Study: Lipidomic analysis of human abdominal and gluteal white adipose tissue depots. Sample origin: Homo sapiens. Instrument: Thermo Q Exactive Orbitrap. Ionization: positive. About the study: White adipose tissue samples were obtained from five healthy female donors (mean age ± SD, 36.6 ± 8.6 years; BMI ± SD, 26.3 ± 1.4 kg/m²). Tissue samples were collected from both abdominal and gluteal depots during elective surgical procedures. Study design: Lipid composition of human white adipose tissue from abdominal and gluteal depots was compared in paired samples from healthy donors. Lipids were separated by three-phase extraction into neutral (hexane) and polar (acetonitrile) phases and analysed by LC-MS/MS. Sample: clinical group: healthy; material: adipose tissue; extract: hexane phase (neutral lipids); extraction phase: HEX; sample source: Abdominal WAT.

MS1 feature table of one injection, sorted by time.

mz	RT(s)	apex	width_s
492.8854	797	7.2e4	53
646.5773	799	2.2e5	11
651.5336	799	1.7e5	13
742.6214	799	1.3e5	32
692.8361	799	1.1e5	155
490.8704	799	8.1e4	85
768.6359	799	7.9e4	19
749.5128	802	8.5e5	13
818.1896	802	2.0e5	16
596.6102	802	2.0e5	11
709.5133	802	1.1e5	29
659.5021	804	1.3e6	13
666.6038	804	5.7e5	13
687.5356	804	5.7e5	13
756.6105	804	5.1e5	13
603.5347	804	4.8e5	19
711.5148	804	4.1e5	13
621.5469	804	2.0e5	11
461.3651	804	8.6e4	67
330.3372	804	8.3e4	182
667.5285	807	1.4e6	13
692.5836	807	3.0e5	19
782.6508	807	1.7e5	21
522.3863	807	1.1e5	38
429.2612	807	9.0e4	21
307.1908	807	8.8e4	192
661.5205	810	1.6e6	13
577.5198	810	1.6e6	13
339.2898	810	1.5e6	19
313.2741	810	1.4e6	16
685.4992	810	1.2e6	13
656.5636	810	9.1e5	11
666.5679	810	8.8e5	13
671.5233	810	5.9e5	13
703.5701	810	5.6e5	11
595.5309	810	4.9e5	13
649.4819	810	4.7e5	29
702.4902	810	3.3e5	11
677.4956	810	2.8e5	13
675.4708	810	2.8e5	11
753.4876	810	2.2e5	11
697.5386	810	2.1e5	19
529.4628	810	2.0e5	16
285.2065	810	1.1e5	915
560.4723	810	8.9e4	27
783.6127	810	8.8e4	21
285.3351	810	7.1e4	29
493.3514	812	1.6e5	324
416.3743	812	1.6e5	319
798.6827	812	9.4e4	16
866.7799	812	8.7e4	69
266.1733	812	8.1e4	168
628.4997	812	7.1e4	21
436.3431	815	1.1e6	327
521.3826	815	3.0e5	203
352.2466	815	1.3e5	311
756.6384	815	1.2e5	19
586.5420	818	1.2e6	16
716.5830	818	3.9e5	16
607.4714	818	3.7e5	13
551.5043	818	2.3e5	13
319.2848	818	8.6e4	19
464.3748	820	1.1e5	257
414.1838	820	8.7e4	40
690.5681	823	2.8e5	16
785.6270	823	1.5e5	51
811.6437	823	1.2e5	81
761.5675	823	1.1e5	11
996.3115	826	3.3e5	11
936.8241	826	2.6e5	11
904.8317	826	1.6e5	341
718.5979	826	1.6e5	19
630.6194	826	1.5e5	16
779.6595	826	9.7e4	40
299.2222	826	7.8e4	13
742.5985	828	1.1e6	11
272.2589	828	8.4e5	458
313.1439	828	8.3e5	458
371.3163	828	8.1e5	388
419.3163	828	5.7e5	67
411.3994	828	4.9e5	13
780.6719	828	4.8e5	16
752.6407	828	3.6e5	48
626.5730	828	3.5e5	13
428.4260	828	3.5e5	13
806.6875	828	2.9e5	24
343.2958	828	2.8e5	423
747.5560	828	2.2e5	13
922.7714	828	2.2e5	19
637.3061	828	1.9e5	80
337.2742	828	1.7e5	11
655.3367	828	1.6e5	180
476.3304	828	1.5e5	244
433.3324	828	1.3e5	115
388.3429	828	1.3e5	118
459.3032	828	1.2e5	123
371.3274	828	1.1e5	13
573.4919	828	9.9e4	21
490.4267	828	9.1e4	16
425.3660	828	8.5e4	187
375.3222	828	8.2e4	19
709.5395	831	1.0e6	11
735.5544	831	8.1e5	13
646.6149	831	5.9e5	11
725.5136	831	3.4e5	13
758.6298	831	3.3e5	11
481.4740	831	3.2e5	11
751.5285	831	3.0e5	11
631.5288	831	2.5e5	11
832.7039	831	2.2e5	21
850.7151	831	1.8e5	30
411.1729	831	1.1e5	160
442.1258	831	1.1e5	252
404.3015	831	9.9e4	249
682.3641	831	9.7e4	16
259.1909	831	9.2e4	126
315.2535	831	9.1e4	56
938.7668	831	9.0e4	19
948.7876	831	8.1e4	13
726.6247	834	3.4e5	29
257.1904	834	1.2e5	129
415.1063	834	9.6e4	24
268.1994	834	9.4e4	198
392.2651	834	9.2e4	72
647.3849	834	8.2e4	21
544.4243	834	7.8e4	48
792.6723	836	8.0e5	27
600.5717	836	4.9e5	13
409.3318	836	3.6e5	16
837.6591	836	1.3e5	62
797.6276	839	6.1e5	19
549.4885	839	2.9e5	16
605.5126	839	1.6e5	11
358.1511	839	1.2e5	308
408.2306	839	9.5e4	19
381.3003	842	2.5e5	27
787.5855	842	2.0e5	38
588.5530	842	1.3e5	70
255.1960	842	8.5e4	99
732.6141	844	1.3e6	30
649.4838	844	1.3e6	8
766.6563	844	1.2e6	27
771.6116	844	1.0e6	19
737.5699	844	7.2e5	30
745.5959	844	3.7e5	22
753.5453	844	1.9e5	24
760.6438	844	1.6e5	24
269.2266	844	1.3e5	11
446.8885	844	9.3e4	40
270.2148	844	8.5e4	46
720.6125	847	3.2e5	13
523.4735	847	1.8e5	13
876.7329	847	1.7e5	43
730.5292	847	1.6e5	13
356.2889	847	1.5e5	54
289.2742	847	9.7e4	35
740.6406	850	5.1e5	24
777.6392	850	2.4e5	11
902.7476	850	1.5e5	65
290.8671	850	1.3e5	260
422.3269	850	1.2e5	257
464.8955	850	1.0e5	260
285.3349	850	8.3e4	16
383.3159	853	4.4e5	19
407.3158	853	4.4e5	13
379.9172	853	3.0e5	397
755.6546	853	2.9e5	11
388.2549	853	1.5e5	813
692.8358	853	1.4e5	156
490.8703	853	1.3e5	97
536.1666	853	1.1e5	38
432.2814	853	1.0e5	260
308.2801	853	1.0e5	260
304.1549	853	8.8e4	263
513.4201	853	8.7e4	35
685.4384	855	6.7e5	27
701.4100	855	5.1e5	16
626.5736	855	3.1e5	11
681.4223	855	2.4e5	22
575.5037	855	2.4e5	19
709.5159	855	1.8e5	116
493.1232	855	1.5e5	461
750.6254	855	1.4e5	182
920.7566	855	1.3e5	59
301.9008	855	1.1e5	43
507.1391	855	1.0e5	271
261.1116	855	1.0e5	75
670.5624	855	9.9e4	83
412.8539	855	9.7e4	59
459.3031	855	8.5e4	46
532.3858	855	8.3e4	24
378.9011	855	7.9e4	32
429.2407	858	7.9e5	83
620.5987	858	2.8e5	11
929.7660	858	1.1e5	32
674.4127	858	1.1e5	244
317.1155	858	1.0e5	41
372.1668	858	9.8e4	73
326.2331	858	9.5e4	265
476.3586	858	8.8e4	27
900.8030	858	8.5e4	220
782.6273	861	1.0e5	13
351.0998	863	2.1e5	91
642.5683	866	1.0e6	19
782.5841	866	9.5e5	14
765.5570	866	5.5e5	14
787.5391	866	4.7e5	14
260.9930	866	3.1e5	8
756.6147	869	8.3e5	11
761.5703	869	6.0e5	11
784.6456	869	3.0e5	13
777.5448	869	2.2e5	11
663.4966	869	1.4e5	14
576.5368	869	8.3e4	11
317.8861	869	8.2e4	16
478.8447	872	1.0e5	99
372.1368	872	9.5e4	30
651.3368	872	8.1e4	16
391.1081	872	8.1e4	27
514.8779	872	6.5e4	11
694.5997	874	1.3e6	22
699.5552	874	8.4e5	19
715.5295	874	2.0e5	19
559.5182	874	1.2e5	75
764.6412	874	8.4e4	19
252.9977	874	7.6e4	13
725.5700	877	1.5e5	38
442.3025	877	1.1e5	49
417.3464	877	1.0e5	54
415.1066	877	7.8e4	30
335.1258	880	7.2e5	118
666.6048	880	3.5e5	16
671.5612	880	3.0e5	16
673.5396	882	1.6e6	16
689.5142	882	3.2e5	13
427.8473	882	9.1e4	83
476.3595	882	7.4e4	13
302.1449	885	1.7e5	129
337.2356	885	8.2e4	19
469.3300	888	1.4e5	78
721.6189	888	1.3e5	24
538.3989	888	1.1e5	78
455.3145	888	7.9e4	22
508.5466	890	2.5e5	14
425.1353	890	2.2e5	458
789.5994	890	1.6e5	19
603.5353	890	1.1e5	30
414.1838	890	8.0e4	35
552.1982	890	7.7e4	32
546.8325	893	9.8e4	86
480.8420	893	8.1e4	13
654.6174	896	9.9e5	13
758.6305	896	7.2e5	16
638.6573	896	6.5e5	13
763.5858	896	4.3e5	19
341.3055	896	2.8e5	287
385.1549	896	1.0e5	32
411.1730	896	9.1e4	43
532.3862	896	8.5e4	22
744.6148	899	1.4e6	19
749.5702	899	7.6e5	19
834.7193	899	7.5e5	48
839.6743	899	7.2e5	48
765.5448	899	2.8e5	16
826.7146	899	1.3e5	19
679.5172	899	1.3e5	13
773.6513	899	1.2e5	14
855.6471	899	1.1e5	13
268.1993	899	8.9e4	19
808.7035	901	7.2e5	19
813.6588	901	6.7e5	19
385.2107	901	9.1e4	73
479.2628	901	8.0e4	43
718.5991	904	1.0e6	13
723.5543	904	4.3e5	13
298.3474	904	1.3e5	327
922.7717	904	1.3e5	40
659.9844	904	9.0e4	46
619.5284	906	9.4e5	13
614.5732	906	4.3e5	13
910.7176	906	2.0e5	32
549.4883	906	1.4e5	11
298.2462	906	9.4e4	271
770.6301	909	1.7e6	13
860.7351	909	8.8e5	48
775.5854	909	8.3e5	13
865.6903	909	7.6e5	65
791.5601	909	3.2e5	13
798.6597	909	2.5e5	13
801.5992	909	1.8e5	13
293.1965	909	1.3e5	327
437.3631	909	1.0e5	13
755.5601	912	1.4e6	19
878.7450	912	6.2e5	29
648.6300	912	4.9e5	13
883.7037	912	2.8e5	24
782.6867	912	2.0e5	56
787.6404	912	1.4e5	35
273.1854	912	1.3e5	292
762.6598	915	1.4e6	19
411.3477	915	1.8e5	32
603.5359	915	1.8e5	11
930.7767	917	9.5e5	24
852.7294	917	4.4e5	30
935.7336	917	4.0e5	24
781.5760	917	3.0e5	46
827.6167	917	2.0e5	21
857.6880	917	1.6e5	19
824.6689	917	1.4e5	19
628.6012	920	1.2e6	13
904.7613	920	7.4e5	38
917.7222	920	4.4e5	62
909.7184	920	4.1e5	32
728.5172	920	3.8e5	246
778.6560	920	2.6e5	46
624.8486	920	2.0e5	285
933.7930	920	1.4e5	27
846.7559	920	1.3e5	327
433.3324	920	1.2e5	43
275.2586	920	1.2e5	327
383.3160	923	1.1e6	19
577.5212	923	1.0e6	13
754.6553	923	4.8e5	19
815.6713	923	3.5e5	16
799.6417	923	1.9e5	19
435.3477	923	1.7e5	11
410.8571	923	1.6e5	378
373.2955	923	1.5e5	27
702.5381	923	1.2e5	56
642.5330	923	1.1e5	177
291.1957	923	1.1e5	319
307.1906	923	9.7e4	19
912.7685	925	5.5e5	56
822.6609	925	4.9e5	21
794.6874	925	3.1e5	21
1077.8324	925	3.0e5	13
365.1062	925	2.0e5	408
265.1804	925	1.4e5	319
659.4833	925	1.4e5	102
370.1292	925	1.3e5	268
804.6719	925	1.2e5	38
476.3304	925	1.0e5	56
807.5917	928	4.6e5	19
768.6713	928	2.9e5	22
773.6252	928	2.3e5	14
342.3737	928	1.2e5	365
411.1728	928	1.1e5	46
372.1667	928	1.0e5	43
891.7060	931	6.8e5	73
836.6777	931	4.0e5	19
566.8899	931	3.5e5	343
822.7195	931	1.3e5	16
252.9976	931	1.1e5	32
670.5992	933	1.5e6	19
886.7515	933	7.6e5	38
796.6461	933	5.7e5	14
782.5830	933	5.6e5	14
787.5396	933	3.6e5	11
841.6334	933	2.5e5	16
801.6019	933	2.5e5	11
551.5050	933	2.1e5	11
817.5745	933	1.6e5	32
505.3918	933	1.2e5	32
655.5722	933	1.2e5	27
784.6460	936	1.6e6	14
789.6014	936	1.0e6	16
675.5550	936	7.1e5	35
805.5759	936	3.2e5	14
691.5291	936	1.5e5	27
411.1199	936	1.1e5	30
304.1548	936	9.6e4	30
349.0607	936	9.1e4	30
648.6309	939	6.9e5	13
622.6149	939	4.8e5	14
644.5968	939	3.6e5	11
299.1107	939	2.3e5	210
269.2268	939	2.2e5	13
425.2157	939	2.2e5	202
743.5605	939	2.2e5	30
269.2480	939	1.0e5	40
479.2629	939	8.2e4	27
722.6306	941	1.6e6	35
846.6622	941	9.5e5	11
851.6175	941	4.7e5	13
853.6906	941	9.0e4	22
701.5705	944	1.5e6	43
451.2312	944	3.1e5	221
324.2175	944	1.2e5	27
727.5862	947	1.0e6	30
301.1416	947	9.4e5	119
536.4391	947	6.2e5	21
352.8981	947	4.0e5	400
717.5447	947	2.8e5	43
668.5841	947	2.7e5	11
583.8803	947	2.0e5	467
505.8645	947	1.9e5	525
311.9296	947	1.8e5	381
569.4345	947	1.1e5	24
507.1393	947	1.1e5	19
442.3022	947	1.0e5	30
